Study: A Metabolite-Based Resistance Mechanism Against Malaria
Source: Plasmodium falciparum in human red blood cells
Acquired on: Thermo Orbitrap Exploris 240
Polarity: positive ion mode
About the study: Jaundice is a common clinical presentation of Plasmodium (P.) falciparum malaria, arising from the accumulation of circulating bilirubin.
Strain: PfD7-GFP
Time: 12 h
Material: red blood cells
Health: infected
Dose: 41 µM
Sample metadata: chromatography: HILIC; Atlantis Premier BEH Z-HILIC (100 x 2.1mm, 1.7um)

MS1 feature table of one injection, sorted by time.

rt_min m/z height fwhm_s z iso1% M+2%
0.90 633.254 5.1e5 7 - - -
0.90 424.341 4.8e5 5 1 33 -
0.90 210.112 4.7e5 7 - - -
0.90 230.247 4.4e5 6 - - -
0.90 268.175 4.0e5 4 - - -
0.90 386.326 3.3e5 4 - - -
0.90 393.165 3.2e5 5 - - -
0.90 237.133 1.8e5 4 - - -
0.90 176.070 1.8e5 5 - - -
0.90 424.243 1.7e5 3 - - -
0.90 198.148 1.7e5 6 - - -
0.90 349.139 1.6e5 8 1 22 -
0.90 412.341 1.2e5 4 - - -
0.90 116.107 1.2e5 10 - - -
0.90 282.227 1.0e5 5 - - -
0.90 407.181 7.1e4 7 - - -
0.92 608.384 5.6e5 4 - - -
0.92 193.143 4.9e5 4 - - -
0.92 270.191 3.8e5 3 - - -
0.92 652.410 3.6e5 4 - - -
0.92 372.310 3.5e5 4 - - -
0.92 254.159 3.2e5 6 - - -
0.92 395.180 2.7e5 5 - - -
0.92 391.149 2.4e5 4 - - -
0.92 298.185 2.3e5 6 - - -
0.92 244.118 2.3e5 4 - - -
0.92 214.107 2.2e5 5 - - -
0.92 696.436 1.9e5 4 - - -
0.92 326.217 1.7e5 4 - - -
0.92 154.086 1.7e5 4 - - -
0.92 379.248 1.6e5 3 - - -
0.92 228.268 1.5e5 9 - - -
0.92 312.201 1.5e5 4 - - -
0.92 512.202 1.5e5 5 - - -
0.92 258.279 9.7e4 6 - - -
0.92 183.149 9.6e4 8 - - -
0.93 316.211 5.7e5 4 - - -
0.93 363.154 5.4e5 4 - - -
0.93 524.370 4.8e5 3 - - -
0.93 223.154 4.8e5 6 - - -
0.93 170.117 4.7e5 4 - - -
0.93 482.360 4.6e5 3 - - -
0.93 89.059 4.5e5 4 - - -
0.93 284.206 4.4e5 4 - - -
0.93 133.086 4.3e5 4 - - -
0.93 246.170 4.0e5 3 - - -
0.93 177.112 4.0e5 4 - - -
0.93 287.080 3.5e5 9 - - -
0.93 228.232 3.4e5 6 - - -
0.93 238.164 3.3e5 3 - - -
0.93 282.191 3.3e5 7 - - -
0.93 242.102 3.0e5 6 - - -
0.93 381.165 2.9e5 3 - - -
0.93 139.123 2.9e5 4 - - -
0.93 341.110 2.7e5 3 - - -
0.93 890.763 2.7e5 4 - - -
0.93 125.107 2.6e5 4 - - -
0.93 317.149 2.4e5 3 - - -
0.93 230.102 2.4e5 4 - - -
0.93 202.180 2.4e5 7 - - -
0.93 188.128 2.3e5 5 - - -
0.93 757.150 2.2e5 4 - - -
0.93 215.125 2.0e5 5 - - -
0.93 181.988 2.0e5 5 - - -
0.93 328.232 1.8e5 6 - - -
0.93 182.190 1.8e5 4 - - -
0.93 260.185 1.7e5 5 - - -
0.93 222.148 1.6e5 5 - - -
0.93 272.185 1.5e5 5 - - -
0.93 246.097 1.4e5 5 - - -
0.93 200.091 1.3e5 3 - - -
0.93 379.149 1.2e5 8 - - -
0.93 190.086 1.2e5 5 - - -
0.93 187.144 1.1e5 5 - - -
0.93 672.407 7.7e4 3 - - -
0.93 143.959 7.5e4 7 - - -
0.93 180.102 7.4e4 6 - - -
0.93 318.227 7.3e4 7 - - -
0.93 184.133 7.0e4 7 - - -
0.95 190.979 4.3e5 4 - - -
0.95 186.981 3.8e5 7 - - -
0.95 185.983 3.4e5 6 - - -
0.95 841.334 2.7e5 4 - - -
0.95 184.144 2.5e5 3 - - -
0.95 178.122 1.7e5 5 - - -
0.95 167.012 1.6e5 5 - - -
0.95 841.166 1.5e5 5 3 161 -
0.95 613.158 1.4e5 4 - - -
0.95 890.527 1.4e5 3 - - -
0.95 182.985 1.2e5 7 - - -
0.95 890.881 1.0e5 4 - - -
0.96 173.078 3.8e5 19 - - -
0.96 797.106 2.8e5 4 - - -
0.96 796.947 2.6e5 4 - - -
0.96 97.076 2.5e5 10 - - -
0.96 100.112 2.5e5 10 - - -
0.96 797.159 2.5e5 3 - - -
0.96 757.350 1.9e5 4 - - -
0.96 841.111 1.6e5 4 - - -
0.96 841.555 1.5e5 5 - - -
0.96 189.052 1.4e5 19 - - -
0.96 757.101 1.1e5 5 - - -
0.96 757.200 1.1e5 5 - - -
0.96 890.822 1.1e5 6 - - -
0.96 225.126 9.1e4 7 - - -
0.96 73.076 6.7e4 11 - - -
0.96 129.102 6.7e4 8 - - -
0.98 118.086 3.1e5 11 - - -
0.98 90.091 1.3e5 18 - - -
0.98 243.182 8.5e4 7 - - -
1.03 284.187 3.0e5 10 - - -
1.06 113.107 2.3e5 13 - - -
1.06 168.123 1.7e5 9 - - -
1.06 283.191 6.7e4 11 - - -
1.09 97.039 1.3e5 7 - - -
1.10 151.096 5.4e5 14 1 7 -
1.10 168.123 2.0e5 5 1 9 -
1.12 175.086 2.3e5 10 - - -
1.15 196.154 2.1e5 15 1 10 -
1.15 240.161 1.5e5 14 - - -
1.15 172.133 1.4e5 5 - - -
1.17 76.039 2.6e5 6 - - -
1.17 113.107 2.4e5 5 1 7 -
1.17 97.039 2.2e5 5 - - -
1.17 139.123 1.6e5 23 1 14 -
1.20 88.075 2.9e5 24 1 6 -
1.21 175.086 3.5e5 6 1 9 -
1.21 115.123 1.5e5 25 - - -
1.24 80.020 4.9e5 6 - - -
1.24 61.011 1.9e5 5 - - -
1.26 157.035 2.5e5 6 - - -
1.26 114.066 2.3e5 14 - - -
1.26 172.133 1.9e5 6 - - -
1.27 375.321 2.7e5 21 - - -
1.27 63.998 1.7e5 12 - - -
1.27 120.048 7.2e4 11 - - -
1.29 60.044 3.5e5 6 - - -
1.29 343.331 9.1e4 20 - - -
1.32 111.091 5.9e5 3 - - -
1.32 708.510 4.5e5 18 - - -
1.32 253.263 1.3e5 16 - - -
1.33 408.368 1.1e5 31 - - -
1.37 709.513 2.1e5 16 1 28 -
1.37 144.982 1.8e5 8 - - -
1.37 310.222 9.9e4 7 - - -
1.37 146.980 9.5e4 11 - - -
1.37 352.232 8.5e4 20 1 22 -
1.38 182.081 4.1e5 6 - - -
1.38 344.227 3.2e5 13 1 14 14
1.38 388.253 2.1e5 16 1 21 15
1.38 287.080 2.1e5 19 - - -
1.38 198.076 1.8e5 4 - - -
1.38 432.279 1.5e5 17 1 20 -
1.38 476.305 1.1e5 19 1 23 -
1.40 426.357 4.5e5 4 1 29 -
1.40 428.373 4.2e5 5 1 28 -
1.40 212.091 3.7e5 5 - - -
1.40 283.175 2.4e5 6 - - -
1.40 361.139 2.1e5 4 - - -
1.40 328.232 1.7e5 6 - - -
1.40 228.268 1.1e5 19 - - -
1.40 393.165 1.1e5 6 1 24 -
1.40 386.326 8.2e4 3 - - -
1.41 170.117 3.5e5 4 - - -
1.41 333.144 2.7e5 5 - - -
1.41 167.154 2.3e5 9 - - -
1.41 186.221 2.2e5 4 - - -
1.41 188.128 2.2e5 4 - - -
1.41 261.130 1.6e5 3 - - -
1.41 315.133 1.6e5 5 - - -
1.41 277.104 1.5e5 9 - - -
1.41 214.253 1.3e5 9 - - -
1.41 242.102 1.1e5 3 - - -
1.41 360.362 1.0e5 31 - - -
1.41 372.310 9.5e4 3 - - -
1.41 619.162 7.0e4 5 - - -
1.43 131.162 3.8e5 4 - - -
1.44 212.149 4.7e5 4 - - -
1.44 284.187 4.0e5 5 - - -
1.44 217.104 4.0e5 5 - - -
1.44 233.078 3.8e5 5 - - -
1.44 80.020 3.8e5 10 - - -
1.44 89.059 1.5e5 5 - - -
1.44 133.086 1.3e5 6 - - -
1.44 177.112 1.0e5 4 - - -
1.44 283.191 9.4e4 4 - - -
1.46 380.336 1.5e5 25 - - -
1.46 697.210 1.3e5 6 1 51 -
1.46 674.134 1.2e5 5 - - -
1.46 182.190 9.9e4 13 - - -
1.47 77.132 2.0e5 4 - - -
1.47 690.108 1.3e5 6 - - -
1.47 570.456 1.0e5 44 - - -
1.47 404.311 8.0e4 7 - - -
1.49 496.420 1.2e5 25 - - -
1.49 298.185 7.4e4 8 - - -
1.51 819.290 5.0e5 4 1 63 -
1.51 661.233 3.0e5 7 1 43 -
1.51 482.404 1.9e5 195 - - -
1.51 438.378 1.7e5 228 - - -
